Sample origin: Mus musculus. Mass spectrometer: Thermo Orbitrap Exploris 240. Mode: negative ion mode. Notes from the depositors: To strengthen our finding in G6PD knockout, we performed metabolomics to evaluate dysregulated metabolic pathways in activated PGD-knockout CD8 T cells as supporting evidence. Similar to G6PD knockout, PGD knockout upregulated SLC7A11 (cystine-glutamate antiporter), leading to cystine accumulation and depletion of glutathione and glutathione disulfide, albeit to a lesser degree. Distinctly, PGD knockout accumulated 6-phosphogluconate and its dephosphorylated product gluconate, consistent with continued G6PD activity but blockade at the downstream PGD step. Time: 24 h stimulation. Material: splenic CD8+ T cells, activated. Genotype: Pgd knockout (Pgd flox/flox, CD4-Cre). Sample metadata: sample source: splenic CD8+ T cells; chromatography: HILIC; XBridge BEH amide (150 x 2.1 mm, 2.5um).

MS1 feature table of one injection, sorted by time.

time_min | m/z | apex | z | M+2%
13.74 | 475.030 | 8.9e4 | - | -
13.74 | 568.948 | 8.3e4 | - | -
13.74 | 625.934 | 6.9e4 | - | -
13.74 | 484.992 | 6.7e4 | - | -
13.74 | 293.486 | 6.2e4 | - | -
13.74 | 296.999 | 6.1e4 | - | -
13.74 | 254.959 | 6.0e4 | - | -
13.74 | 672.060 | 5.9e4 | - | -
13.74 | 394.975 | 5.4e4 | - | -
13.74 | 709.122 | 5.3e4 | - | -
13.74 | 742.069 | 5.2e4 | - | -
13.74 | 334.026 | 4.9e4 | - | -
13.74 | 527.970 | 4.9e4 | - | -
13.74 | 583.972 | 4.6e4 | - | -
13.74 | 454.975 | 4.1e4 | - | -
13.74 | 252.490 | 4.1e4 | - | -
13.74 | 765.042 | 4.0e4 | - | -
13.74 | 434.970 | 3.4e4 | - | -
13.74 | 165.041 | 3.3e4 | - | -
13.74 | 551.042 | 3.3e4 | - | -
13.76 | 259.022 | 6.8e5 | 1 | 22
13.76 | 356.998 | 1.9e5 | - | -
13.76 | 194.901 | 1.4e5 | - | -
13.76 | 442.016 | 6.9e4 | - | -
13.76 | 198.893 | 6.5e4 | - | -
13.76 | 266.020 | 5.8e4 | - | -
13.76 | 439.085 | 5.4e4 | - | -
13.76 | 436.965 | 4.9e4 | - | -
13.76 | 359.004 | 4.6e4 | - | -
13.76 | 294.872 | 4.2e4 | - | -
13.76 | 641.091 | 3.9e4 | 1 | -
13.76 | 264.474 | 3.7e4 | - | -
13.78 | 402.994 | 3.5e5 | 1 | 10
13.78 | 197.895 | 2.8e5 | 1 | -
13.78 | 168.043 | 1.9e5 | - | -
13.78 | 251.962 | 1.3e5 | 2 | -
13.78 | 580.939 | 1.2e5 | 1 | -
13.78 | 292.915 | 7.9e4 | - | -
13.78 | 300.950 | 6.3e4 | - | -
13.78 | 341.107 | 5.7e4 | - | -
13.78 | 132.946 | 5.7e4 | - | -
13.78 | 564.952 | 4.5e4 | 1 | -
13.78 | 401.129 | 3.8e4 | - | -
13.81 | 123.902 | 7.4e5 | - | -
13.81 | 96.971 | 5.1e5 | - | -
13.81 | 481.977 | 3.2e5 | 1 | 7
13.81 | 133.014 | 3.2e5 | - | -
13.81 | 96.972 | 2.3e5 | - | -
13.81 | 96.962 | 2.3e5 | - | -
13.81 | 96.973 | 1.8e5 | - | -
13.81 | 96.972 | 1.6e5 | - | -
13.81 | 402.010 | 9.4e4 | - | -
13.81 | 414.845 | 9.3e4 | - | -
13.81 | 289.116 | 5.8e4 | - | -
13.81 | 579.955 | 4.0e4 | - | -
13.81 | 281.480 | 3.6e4 | - | -
13.81 | 293.028 | 3.5e4 | - | -
13.83 | 94.981 | 7.2e5 | - | -
13.83 | 225.099 | 3.9e5 | 1 | -
13.83 | 125.900 | 3.9e5 | - | -
13.83 | 154.028 | 1.6e5 | - | -
13.83 | 252.004 | 8.2e4 | - | -
13.83 | 432.856 | 5.1e4 | - | -
13.86 | 237.989 | 2.8e5 | - | -
13.86 | 376.925 | 4.0e4 | - | -
13.89 | 140.012 | 7.1e5 | - | -
13.89 | 521.983 | 1.2e5 | 1 | 15
13.89 | 212.835 | 1.1e5 | - | -
13.89 | 352.889 | 4.8e4 | - | -
13.91 | 334.880 | 4.0e5 | - | -
13.91 | 155.002 | 3.1e5 | - | -
13.91 | 534.805 | 3.6e4 | - | -
13.94 | 278.950 | 1.2e5 | - | -
13.94 | 394.845 | 9.5e4 | - | -
13.94 | 236.903 | 8.6e4 | - | -
13.94 | 227.691 | 4.3e4 | - | -
13.94 | 454.838 | 4.0e4 | - | -
13.96 | 128.035 | 4.3e5 | - | -
13.99 | 112.986 | 2.5e5 | - | -
14.01 | 111.009 | 4.9e5 | - | -
14.01 | 125.900 | 4.6e5 | - | -
14.04 | 280.036 | 4.0e5 | 1 | -
14.04 | 244.059 | 9.8e4 | - | -
14.04 | 378.011 | 6.6e4 | - | -
14.04 | 475.989 | 3.8e4 | - | -
14.04 | 191.015 | 3.7e4 | - | -
14.04 | 399.993 | 3.3e4 | - | -
14.08 | 346.985 | 6.7e4 | 1 | -
14.08 | 271.116 | 5.6e4 | - | -
14.11 | 78.959 | 7.6e5 | - | -
14.11 | 223.798 | 3.8e4 | - | -
14.13 | 123.902 | 5.9e5 | - | -
14.13 | 255.913 | 4.4e4 | - | -
14.13 | 313.138 | 3.3e4 | - | -
14.18 | 78.959 | 5.5e5 | - | -
14.18 | 314.881 | 3.7e5 | - | -
14.18 | 236.879 | 8.8e4 | - | -
14.18 | 174.938 | 7.4e4 | - | -
14.18 | 296.870 | 4.1e4 | - | -
14.21 | 155.002 | 3.4e5 | - | -
14.21 | 338.915 | 4.7e4 | - | -
14.23 | 356.860 | 6.6e4 | - | -
14.23 | 374.846 | 6.1e4 | 1 | -
14.23 | 336.888 | 5.3e4 | - | -
14.29 | 276.895 | 7.7e4 | - | -
14.32 | 175.946 | 4.0e4 | - | -
14.35 | 252.925 | 4.4e5 | - | -
14.35 | 234.914 | 3.5e5 | - | -
14.35 | 196.895 | 3.1e5 | - | -
14.35 | 274.873 | 1.5e5 | - | -
14.35 | 330.902 | 1.3e5 | 1 | 9
14.35 | 258.950 | 8.2e4 | - | -
14.35 | 294.994 | 7.3e4 | - | -
14.35 | 253.924 | 3.8e4 | 1 | -
14.38 | 312.892 | 2.0e5 | - | -
14.38 | 236.953 | 3.6e4 | - | -
14.41 | 194.906 | 6.2e5 | - | -
14.41 | 272.883 | 9.0e4 | - | -
14.41 | 195.906 | 8.2e4 | 1 | -
14.44 | 293.136 | 6.1e4 | - | -
14.47 | 172.958 | 2.9e5 | - | -
14.47 | 313.138 | 5.1e4 | - | -
14.51 | 158.970 | 6.1e4 | - | -
14.51 | 503.162 | 3.3e4 | - | -
14.57 | 114.980 | 3.7e5 | - | -
14.60 | 141.017 | 7.3e5 | - | -
14.60 | 158.970 | 4.0e5 | - | -
14.60 | 160.949 | 3.6e5 | - | -
14.67 | 158.989 | 6.6e5 | - | -
14.67 | 156.996 | 5.2e4 | - | -
14.75 | 119.017 | 2.6e5 | - | -
14.78 | 125.900 | 4.9e5 | - | -
14.78 | 212.957 | 3.3e5 | - | -
14.78 | 156.986 | 8.0e4 | - | -
14.78 | 95.980 | 4.9e4 | - | -
14.80 | 123.902 | 7.1e5 | - | -
14.80 | 156.986 | 1.2e5 | - | -
14.83 | 192.958 | 6.2e5 | - | -
14.83 | 125.900 | 4.8e5 | - | -
14.83 | 232.903 | 1.1e5 | - | -
14.83 | 132.868 | 5.7e4 | - | -
14.85 | 292.924 | 1.5e5 | - | -
14.85 | 116.935 | 7.8e4 | - | -
14.88 | 298.881 | 5.8e4 | - | -
14.90 | 330.870 | 7.7e4 | - | -
14.90 | 428.856 | 6.2e4 | - | -
14.90 | 134.047 | 4.3e4 | - | -
14.90 | 236.858 | 3.5e4 | - | -
14.93 | 254.968 | 4.2e5 | - | -
14.93 | 296.883 | 3.1e5 | - | -
14.93 | 330.880 | 2.7e5 | 1 | 21
14.93 | 434.794 | 1.1e5 | - | -
14.93 | 256.966 | 5.6e4 | - | -
14.93 | 356.102 | 4.1e4 | - | -
14.95 | 350.868 | 3.0e5 | - | -
14.95 | 114.936 | 1.8e5 | - | -
14.95 | 408.910 | 1.6e5 | 1 | -
14.95 | 432.814 | 1.2e5 | 1 | 38
14.95 | 137.996 | 1.2e5 | - | -
14.95 | 436.773 | 1.1e5 | - | -
14.95 | 448.846 | 7.0e4 | - | -
14.95 | 374.772 | 5.8e4 | - | -
14.95 | 188.903 | 3.7e4 | - | -
14.95 | 370.804 | 3.5e4 | - | -
14.95 | 368.825 | 3.4e4 | - | -
14.95 | 370.813 | 3.3e4 | - | -
14.97 | 192.958 | 6.8e5 | - | -
14.97 | 334.839 | 4.8e5 | 1 | 28
14.97 | 212.957 | 4.6e5 | 1 | 12
14.97 | 160.949 | 3.9e5 | - | -
14.97 | 336.818 | 2.7e5 | 1 | 30
14.97 | 230.914 | 2.5e5 | - | -
14.97 | 116.960 | 2.0e5 | - | -
14.97 | 394.858 | 1.6e5 | 1 | 26
14.97 | 196.926 | 1.4e5 | - | -
14.97 | 290.935 | 1.0e5 | - | -
14.97 | 292.828 | 1.0e5 | - | -
14.97 | 352.866 | 7.6e4 | - | -
14.97 | 270.849 | 6.8e4 | - | -
14.97 | 396.838 | 6.6e4 | - | -
14.97 | 150.947 | 6.5e4 | - | -
14.97 | 288.869 | 6.2e4 | - | -
14.97 | 232.893 | 4.9e4 | - | -
14.97 | 354.941 | 4.8e4 | - | -
14.97 | 368.911 | 4.5e4 | - | -
14.97 | 194.937 | 4.2e4 | - | -
14.97 | 436.792 | 3.8e4 | - | -
14.97 | 286.880 | 3.7e4 | - | -
14.97 | 438.771 | 3.7e4 | - | -
14.97 | 368.834 | 3.7e4 | - | -
14.97 | 72.970 | 3.5e4 | - | -
14.97 | 248.924 | 3.4e4 | - | -
14.97 | 536.730 | 3.3e4 | - | -
15.00 | 310.935 | 4.7e5 | 1 | 22
15.00 | 392.879 | 3.6e5 | 1 | 25
15.00 | 216.994 | 1.2e5 | - | -
15.00 | 328.891 | 1.1e5 | - | -
15.00 | 298.862 | 8.9e4 | - | -
15.00 | 490.857 | 7.7e4 | 1 | 37
15.00 | 160.968 | 6.1e4 | - | -
15.00 | 388.910 | 5.7e4 | - | -
15.00 | 256.947 | 5.6e4 | - | -
15.00 | 492.836 | 4.1e4 | - | -
15.02 | 121.030 | 3.5e5 | - | -
15.02 | 112.986 | 2.9e5 | - | -
15.02 | 130.087 | 2.5e5 | - | -
15.02 | 142.975 | 1.9e5 | - | -
15.02 | 156.988 | 1.9e5 | - | -
15.02 | 270.935 | 7.2e4 | - | -
15.02 | 124.040 | 5.0e4 | - | -
15.02 | 410.908 | 4.6e4 | - | -
15.02 | 274.903 | 3.8e4 | - | -
15.02 | 390.803 | 3.6e4 | - | -
15.04 | 194.955 | 4.8e4 | - | -
15.06 | 78.959 | 3.1e5 | - | -
15.06 | 156.987 | 1.4e5 | - | -
15.06 | 270.003 | 4.6e4 | - | -
15.08 | 99.006 | 6.1e5 | - | -
15.10 | 418.820 | 4.8e4 | - | -
15.10 | 358.798 | 4.3e4 | - | -
15.10 | 374.829 | 3.6e4 | - | -
15.12 | 318.864 | 3.0e5 | 1 | 19
15.12 | 320.844 | 1.0e5 | - | -
15.12 | 276.854 | 9.4e4 | - | -
15.12 | 416.840 | 7.2e4 | - | -
15.12 | 420.799 | 4.3e4 | - | -
15.14 | 220.887 | 7.3e5 | - | -
15.14 | 376.905 | 2.9e5 | 1 | 18
15.14 | 334.896 | 2.5e5 | 1 | 18
15.14 | 314.906 | 1.7e5 | - | -
15.14 | 312.917 | 6.2e4 | - | -
15.14 | 280.909 | 5.9e4 | - | -
15.14 | 378.884 | 5.8e4 | - | -
15.14 | 432.872 | 5.0e4 | - | -
15.14 | 272.895 | 3.8e4 | - | -
15.16 | 294.961 | 3.6e5 | 1 | 13
15.16 | 260.880 | 1.6e5 | - | -
15.16 | 400.866 | 1.3e5 | - | -
15.16 | 276.950 | 1.2e5 | - | -
15.16 | 214.940 | 1.0e5 | - | -
15.16 | 156.996 | 8.3e4 | - | -
15.16 | 304.870 | 7.3e4 | - | -
15.16 | 180.952 | 6.6e4 | - | -
15.16 | 402.846 | 6.4e4 | - | -
15.16 | 342.824 | 6.1e4 | - | -
15.16 | 358.855 | 5.5e4 | - | -
15.16 | 412.882 | 3.7e4 | - | -
15.16 | 404.825 | 3.5e4 | - | -
15.16 | 156.997 | 3.4e4 | - | -
15.18 | 204.913 | 6.2e5 | - | -
15.18 | 318.922 | 4.4e5 | 1 | 12
15.18 | 302.891 | 4.3e5 | - | -
15.18 | 336.971 | 2.1e5 | - | -
15.18 | 416.898 | 1.2e5 | - | -
15.18 | 342.881 | 1.1e5 | - | -
15.18 | 248.973 | 7.9e4 | - | -
15.18 | 216.929 | 5.8e4 | - | -
15.18 | 304.889 | 5.2e4 | - | -
15.18 | 256.921 | 5.1e4 | - | -
15.18 | 178.934 | 3.7e4 | - | -
15.18 | 484.849 | 3.4e4 | - | -
15.20 | 360.931 | 5.8e5 | 1 | 13
15.20 | 196.983 | 5.3e5 | - | -
15.20 | 384.892 | 2.3e5 | - | -
15.20 | 326.852 | 8.4e4 | - | -
15.20 | 396.908 | 8.2e4 | - | -
15.20 | 482.870 | 7.4e4 | - | -
15.20 | 408.854 | 7.1e4 | - | -
15.20 | 386.871 | 6.2e4 | - | -
15.20 | 134.973 | 5.1e4 | - | -
15.20 | 386.890 | 3.5e4 | - | -
15.22 | 376.962 | 3.6e5 | 1 | 14
15.22 | 298.932 | 2.9e5 | - | -
15.22 | 400.924 | 2.4e5 | 1 | 15
15.22 | 244.906 | 1.9e5 | - | -
15.22 | 424.885 | 7.4e4 | - | -
15.22 | 288.896 | 6.3e4 | - | -
15.22 | 164.978 | 4.4e4 | - | -
15.22 | 362.910 | 3.9e4 | - | -
15.23 | 286.917 | 6.6e5 | 1 | 6
15.23 | 238.994 | 6.2e5 | 1 | 7
15.23 | 442.934 | 3.4e5 | 1 | 17
15.23 | 326.909 | 2.1e5 | - | -
15.23 | 458.966 | 2.0e5 | - | -
15.23 | 482.927 | 1.6e5 | - | -
15.23 | 466.896 | 1.5e5 | - | -
15.23 | 418.973 | 1.3e5 | - | -
15.23 | 310.878 | 1.1e5 | - | -
15.23 | 320.914 | 5.9e4 | - | -
15.23 | 468.875 | 5.7e4 | - | -
15.23 | 296.943 | 5.4e4 | - | -
15.23 | 452.901 | 5.1e4 | - | -
15.23 | 158.939 | 4.1e4 | - | -
15.23 | 206.911 | 3.6e4 | - | -
15.23 | 498.844 | 3.6e4 | - | -
15.25 | 188.939 | 3.6e5 | - | -
15.25 | 100.986 | 2.2e5 | - | -
15.25 | 144.975 | 1.7e5 | - | -
15.25 | 408.911 | 1.6e5 | - | -
15.25 | 116.929 | 1.0e5 | - | -
15.25 | 548.900 | 1.0e5 | - | -
15.25 | 474.883 | 9.5e4 | - | -
15.25 | 500.977 | 7.8e4 | - | -
15.25 | 194.906 | 7.3e4 | - | -
15.25 | 240.947 | 7.2e4 | - | -
15.25 | 540.969 | 6.2e4 | - | -
15.25 | 370.897 | 6.2e4 | - | -
15.25 | 588.892 | 5.3e4 | - | -
15.25 | 177.983 | 4.5e4 | - | -
15.25 | 572.861 | 4.5e4 | - | -
15.25 | 514.876 | 4.2e4 | - | -
15.25 | 460.964 | 3.9e4 | - | -
15.25 | 370.916 | 3.5e4 | - | -
15.27 | 384.949 | 7.2e5 | 1 | 6
15.27 | 368.918 | 4.8e5 | - | -
15.27 | 147.947 | 2.8e5 | - | -
15.27 | 228.932 | 1.9e5 | - | -
15.27 | 76.970 | 1.5e5 | - | -
15.27 | 564.931 | 1.1e5 | - | -
15.27 | 462.937 | 7.5e4 | - | -
15.27 | 402.915 | 5.2e4 | - | -
15.27 | 654.865 | 4.8e4 | - | -
15.27 | 236.953 | 4.2e4 | - | -
15.27 | 166.994 | 4.1e4 | - | -
15.27 | 272.922 | 3.7e4 | - | -
15.28 | 270.943 | 7.7e5 | 1 | -
15.28 | 450.922 | 3.4e5 | 1 | -
15.28 | 524.938 | 2.5e5 | - | -
15.28 | 490.915 | 1.1e5 | - | -
15.28 | 162.960 | 1.1e5 | - | -
15.28 | 498.902 | 7.7e4 | - | -
15.28 | 206.950 | 5.5e4 | - | -
15.28 | 198.966 | 5.4e4 | - | -
15.28 | 346.936 | 4.2e4 | - | -
15.28 | 678.826 | 3.5e4 | - | -
15.30 | 172.958 | 5.6e5 | - | -
15.30 | 466.953 | 5.3e5 | - | -
15.30 | 532.925 | 2.9e5 | - | -
15.30 | 258.987 | 2.1e5 | - | -
15.30 | 154.062 | 1.5e5 | - | -
15.30 | 73.030 | 1.3e5 | - | -
15.30 | 556.887 | 1.3e5 | - | -
15.30 | 154.947 | 1.2e5 | - | -
15.30 | 232.979 | 6.1e4 | - | -
15.30 | 510.944 | 5.5e4 | - | -
15.30 | 223.026 | 5.1e4 | - | -
15.30 | 646.935 | 5.0e4 | - | -
15.30 | 580.849 | 4.6e4 | - | -
15.30 | 736.868 | 4.5e4 | - | -
15.30 | 427.955 | 3.8e4 | - | -
15.30 | 235.182 | 3.7e4 | - | -
15.30 | 203.087 | 3.5e4 | - | -
15.31 | 196.994 | 3.9e5 | - | -
15.31 | 380.933 | 1.5e5 | - | -
15.31 | 103.957 | 1.5e5 | - | -
15.31 | 572.919 | 1.3e5 | - | -
15.31 | 149.945 | 1.3e5 | - | -
15.31 | 564.874 | 1.2e5 | - | -
15.31 | 630.904 | 9.5e4 | - | -
15.31 | 105.955 | 7.7e4 | - | -
15.31 | 436.927 | 6.9e4 | - | -
15.31 | 242.995 | 6.1e4 | - | -
15.31 | 306.919 | 5.4e4 | - | -
15.31 | 728.938 | 5.2e4 | - | -
15.31 | 173.958 | 5.2e4 | - | -
15.31 | 678.883 | 4.9e4 | - | -
15.31 | 197.994 | 4.5e4 | - | -
15.31 | 101.011 | 4.1e4 | - | -
15.33 | 142.996 | 5.7e5 | - | -
15.33 | 548.957 | 3.7e5 | 1 | -
15.33 | 392.937 | 2.7e5 | - | -
15.33 | 630.960 | 2.4e5 | - | -
15.33 | 638.891 | 1.4e5 | - | -
15.33 | 223.012 | 1.3e5 | - | -
15.33 | 246.978 | 1.2e5 | - | -
15.33 | 720.894 | 9.5e4 | - | -
15.33 | 329.980 | 7.4e4 | - | -
15.33 | 369.971 | 6.7e4 | - | -
15.33 | 280.969 | 6.5e4 | - | -
15.33 | 588.836 | 5.2e4 | - | -
15.33 | 842.889 | 4.9e4 | - | -
15.33 | 454.915 | 4.5e4 | - | -
15.33 | 342.977 | 3.6e4 | - | -
15.35 | 155.002 | 4.2e5 | - | -
15.35 | 458.909 | 1.5e5 | - | -
15.35 | 654.922 | 1.4e5 | - | -
15.35 | 646.878 | 1.2e5 | - | -
15.35 | 314.969 | 1.1e5 | - | -
15.35 | 674.951 | 8.8e4 | - | -
15.35 | 483.937 | 7.3e4 | - | -
15.35 | 662.852 | 7.1e4 | - | -
15.35 | 99.004 | 7.0e4 | - | -
15.35 | 84.991 | 7.0e4 | - | -
15.35 | 712.907 | 6.8e4 | - | -
15.35 | 581.915 | 5.9e4 | - | -
15.35 | 354.923 | 5.8e4 | - | -
15.35 | 283.023 | 4.5e4 | - | -
15.35 | 362.971 | 4.0e4 | - | -
15.36 | 524.995 | 3.5e5 | 1 | -
15.36 | 696.933 | 2.7e5 | - | -
